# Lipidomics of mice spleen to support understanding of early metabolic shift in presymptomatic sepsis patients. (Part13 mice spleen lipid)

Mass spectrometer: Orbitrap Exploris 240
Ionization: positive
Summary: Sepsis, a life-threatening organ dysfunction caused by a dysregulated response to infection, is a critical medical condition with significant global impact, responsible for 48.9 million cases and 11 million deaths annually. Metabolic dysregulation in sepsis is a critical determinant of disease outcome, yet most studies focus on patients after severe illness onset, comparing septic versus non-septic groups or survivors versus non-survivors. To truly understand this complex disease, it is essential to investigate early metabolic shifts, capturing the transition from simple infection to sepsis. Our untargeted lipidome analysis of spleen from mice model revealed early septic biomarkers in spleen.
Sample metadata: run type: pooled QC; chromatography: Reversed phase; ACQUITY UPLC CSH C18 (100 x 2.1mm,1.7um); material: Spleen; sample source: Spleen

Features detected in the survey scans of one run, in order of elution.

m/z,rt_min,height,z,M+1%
779.591,14.24,2.4e5,-,-
1284.365,14.25,2.9e5,-,-
813.688,14.25,2.5e5,-,-
758.222,14.25,2.0e5,-,-
566.570,14.25,1.8e5,-,-
642.603,14.26,1.7e6,1,35
597.545,14.26,1.2e6,1,40
750.408,14.26,1.1e6,1,56
341.305,14.26,1.1e6,1,22
313.274,14.26,9.7e5,-,-
687.514,14.26,9.3e5,1,57
1232.040,14.26,9.1e5,1,81
1211.110,14.26,6.1e5,-,-
920.710,14.26,3.7e5,1,52
674.608,14.26,3.2e5,-,-
677.486,14.26,3.1e5,1,48
710.393,14.26,3.0e5,-,-
755.501,14.26,2.8e5,-,-
648.593,14.26,2.8e5,-,-
1309.299,14.26,2.4e5,1,87
631.566,14.26,2.2e5,-,-
817.472,14.26,2.2e5,-,-
644.494,14.26,1.8e5,-,-
1269.259,14.27,1.4e6,-,-
1322.316,14.27,9.4e5,1,126
670.635,14.27,6.6e5,1,49
1386.288,14.27,6.2e5,-,-
749.485,14.27,3.4e5,-,-
682.502,14.27,2.5e5,-,-
653.548,14.27,2.5e5,-,-
679.564,14.27,2.1e5,-,-
894.695,14.28,1.3e6,1,58
1242.080,14.28,5.1e5,1,99
950.802,14.28,3.1e5,1,66
1085.307,14.28,2.2e5,1,79
1101.320,14.28,2.0e5,-,-
1100.322,14.28,1.8e5,-,-
640.588,14.30,1.9e6,1,43
1121.241,14.30,8.7e5,-,-
1112.340,14.30,6.1e5,1,98
778.587,14.30,3.1e5,-,-
682.636,14.30,2.4e5,-,-
772.702,14.30,2.3e5,-,-
696.650,14.30,2.2e5,-,-
1177.303,14.30,2.1e5,-,-
625.237,14.30,1.8e5,-,-
645.543,14.31,1.7e6,1,45
1156.384,14.31,1.2e6,1,106
721.596,14.31,1.2e6,1,43
1142.384,14.31,9.9e5,1,95
1155.381,14.31,8.1e5,-,-
661.518,14.31,6.9e5,1,42
716.641,14.31,6.6e5,1,48
1141.366,14.31,2.1e5,-,-
681.603,14.31,1.9e5,-,-
666.604,14.32,8.4e5,1,50
671.559,14.32,6.0e5,1,52
426.343,14.32,1.8e5,-,-
1130.295,14.33,1.9e6,1,103
1186.358,14.33,7.3e5,1,97
772.623,14.33,3.2e5,-,-
687.534,14.33,2.7e5,-,-
1010.325,14.33,2.4e5,1,86
610.661,14.33,2.4e5,-,-
569.433,14.33,2.0e5,-,-
744.593,14.34,1.4e6,1,65
749.548,14.34,9.0e5,1,57
786.640,14.34,3.3e5,1,58
800.655,14.34,3.3e5,1,71
765.522,14.34,3.2e5,1,79
1282.302,14.34,3.1e5,-,-
727.567,14.34,2.2e5,-,-
774.357,14.35,4.7e5,-,-
537.572,14.35,2.3e5,-,-
1281.301,14.35,2.3e5,-,-
728.569,14.36,2.3e5,1,46
580.603,14.36,2.1e5,-,-
629.550,14.36,1.8e5,-,-
870.695,14.37,8.3e5,1,75
735.733,14.37,5.0e5,1,49
749.750,14.37,4.4e5,1,54
738.597,14.37,2.6e5,1,49
694.598,14.37,1.8e5,-,-
693.689,14.38,7.9e5,1,48
772.274,14.38,7.3e5,1,78
706.683,14.38,6.9e5,-,-
1297.259,14.38,4.0e5,-,-
1477.242,14.38,2.7e5,-,-
732.581,14.38,2.4e5,-,-
699.256,14.38,2.1e5,-,-
1292.217,14.39,6.8e5,1,96
1482.304,14.39,2.6e5,-,-
692.665,14.39,2.4e5,-,-
784.666,14.39,2.3e5,-,-
680.667,14.39,2.0e5,-,-
802.631,14.39,1.8e5,-,-
1382.290,14.40,7.7e5,-,-
892.244,14.40,7.4e5,1,86
681.689,14.40,4.9e5,1,54
794.687,14.40,4.8e5,1,56
885.787,14.40,3.7e5,-,-
871.772,14.40,2.5e5,1,54
902.665,14.40,2.4e5,-,-
857.755,14.40,2.1e5,-,-
896.652,14.40,2.0e5,-,-
934.345,14.42,1.5e6,1,86
817.715,14.42,6.2e5,1,44
660.569,14.42,6.2e5,1,51
850.655,14.42,5.4e5,1,62
705.723,14.43,1.8e5,-,-
1266.261,14.44,1.7e6,1,99
1206.294,14.44,9.8e5,1,111
1383.290,14.44,9.8e5,-,-
906.260,14.44,7.5e5,1,89
1262.357,14.44,4.7e5,1,115
459.362,14.44,2.0e5,-,-
1056.276,14.45,1.9e6,-,-
1270.258,14.45,8.9e5,1,55
299.062,14.45,3.1e5,-,-
424.363,14.45,2.5e5,-,-
674.646,14.45,2.5e5,-,-
355.070,14.45,2.3e5,-,-
928.760,14.45,2.2e5,-,-
268.978,14.45,2.2e5,-,-
473.377,14.45,2.0e5,-,-
740.221,14.45,2.0e5,3,79
514.395,14.45,2.0e5,-,-
223.064,14.45,1.9e5,-,-
445.120,14.45,1.9e5,-,-
1126.391,14.45,1.9e5,-,-
396.332,14.45,1.7e5,-,-
1409.410,14.46,8.1e5,-,-
1369.165,14.46,7.7e5,1,102
1369.603,14.46,7.1e5,1,109
1389.309,14.46,6.1e5,1,114
1369.560,14.46,5.7e5,1,96
1368.164,14.46,5.1e5,-,-
1369.209,14.46,5.0e5,1,120
1368.603,14.46,4.9e5,-,-
1395.397,14.46,4.6e5,-,-
1478.242,14.46,3.1e5,1,91
359.028,14.46,2.7e5,-,-
1127.391,14.46,2.4e5,1,92
1333.340,14.46,2.3e5,1,96
1353.363,14.46,2.1e5,1,102
1440.455,14.46,2.1e5,-,-
1332.225,14.46,1.9e5,-,-
660.489,14.46,1.8e5,-,-
1388.287,14.46,1.8e5,-,-
759.567,14.46,1.8e5,-,-
753.062,14.46,1.7e5,-,-
1101.214,14.48,2.0e5,1,63
829.717,14.49,4.3e5,-,-
830.700,14.50,2.8e5,1,53
569.434,14.50,2.3e5,-,-
1040.246,14.52,2.0e5,1,82
804.683,14.54,2.4e5,1,51
656.583,14.56,6.8e5,1,36
712.645,14.56,3.3e5,1,51
661.538,14.56,3.1e5,1,43
962.322,14.56,2.8e5,1,79
698.630,14.56,1.8e5,1,49
672.627,14.57,1.2e6,1,57
1323.323,14.57,1.1e6,1,103
677.513,14.57,2.4e5,1,40
723.734,14.58,5.1e5,1,55
1358.313,14.58,3.5e5,1,78
682.599,14.59,1.2e6,1,50
1230.403,14.59,9.5e5,1,98
890.319,14.59,8.8e5,-,-
891.320,14.59,8.0e5,1,80
687.554,14.59,6.2e5,1,32
738.661,14.59,5.2e5,1,46
624.629,14.59,4.7e5,-,-
625.632,14.59,3.6e5,-,-
646.611,14.59,2.9e5,1,38
724.645,14.59,2.8e5,-,-
703.529,14.59,2.7e5,-,-
840.709,14.59,2.1e5,1,59
695.022,14.59,1.8e5,-,-
745.548,14.59,1.8e5,-,-
774.565,14.59,1.7e5,-,-
1217.400,14.60,6.6e5,1,92
708.614,14.60,6.5e5,1,50
1229.400,14.60,5.4e5,-,-
1216.399,14.60,5.1e5,-,-
764.676,14.61,2.9e5,1,57
713.569,14.61,2.8e5,1,70
705.580,14.61,2.2e5,-,-
1355.335,14.61,2.0e5,1,133
729.543,14.61,1.7e5,-,-
1206.303,14.62,1.7e6,1,86
1205.315,14.62,1.1e6,-,-
1262.365,14.62,8.3e5,1,94
1261.378,14.62,4.3e5,-,-
1260.376,14.62,3.4e5,-,-
662.646,14.62,2.6e5,1,47
734.629,14.62,1.9e5,-,-
832.280,14.62,1.8e5,1,73
1130.332,14.62,1.8e5,1,66
